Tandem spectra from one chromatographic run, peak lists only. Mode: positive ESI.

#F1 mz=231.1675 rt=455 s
86.0881 999
231.1645 153
87.0925 117
190.0956 51
184.1432 48
209.0826 47
86.0672 44
169.1279 35
175.1149 35
185.1517 33
118.0816 29

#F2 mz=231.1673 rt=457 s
86.0885 999
231.1677 417
189.0911 49
118.0794 40
113.0527 32
187.1407 32
87.0869 30
213.1162 27

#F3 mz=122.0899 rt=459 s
105.0622 999
122.0898 117
103.0480 46

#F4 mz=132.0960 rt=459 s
86.0885 999
132.0951 478
112.0120 100
97.0049 64
121.9571 64

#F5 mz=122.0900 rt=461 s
105.0617 999
122.0937 225
106.0656 171
79.0322 33
103.0455 30

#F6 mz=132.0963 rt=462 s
86.0883 999
132.0957 184
108.5090 142
110.5063 93
100.0031 69
109.5082 53
119.2363 27

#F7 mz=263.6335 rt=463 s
84.0360 999
110.0647 699
227.1110 531
86.0903 214
169.0589 210
210.1029 150
114.0477 117
166.0993 107
143.1156 104
199.1083 100
251.1521 97
136.0285 87
138.0602 87
228.1189 87

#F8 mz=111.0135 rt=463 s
106.0075 999
97.0014 802
87.9956 545
98.0027 390
78.9876 270
86.9967 160
93.9934 160
97.0201 147
88.9935 137
107.0039 115
102.9477 92

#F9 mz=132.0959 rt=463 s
86.0876 999
132.0957 396
87.0906 163
100.0080 61
92.9397 44

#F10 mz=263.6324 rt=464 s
110.0647 999
84.0341 861
227.1100 391
143.1113 207
228.1133 207
199.1101 194
244.1637 187
113.0638 183
245.1375 149
138.0607 145
90.0453 138
173.1021 107
251.1436 104
222.0936 100

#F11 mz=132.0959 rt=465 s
86.0880 999
132.0962 233
87.9963 101
85.9543 39

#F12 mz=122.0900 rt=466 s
105.0632 999
122.0914 151
105.0875 92
79.0444 37
103.0474 34

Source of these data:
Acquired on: maXis
Study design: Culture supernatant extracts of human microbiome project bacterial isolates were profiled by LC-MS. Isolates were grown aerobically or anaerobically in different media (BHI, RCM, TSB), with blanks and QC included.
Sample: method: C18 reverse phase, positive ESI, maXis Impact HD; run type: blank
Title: HMP cultures full set
Tags: bacteria, cultures, gut
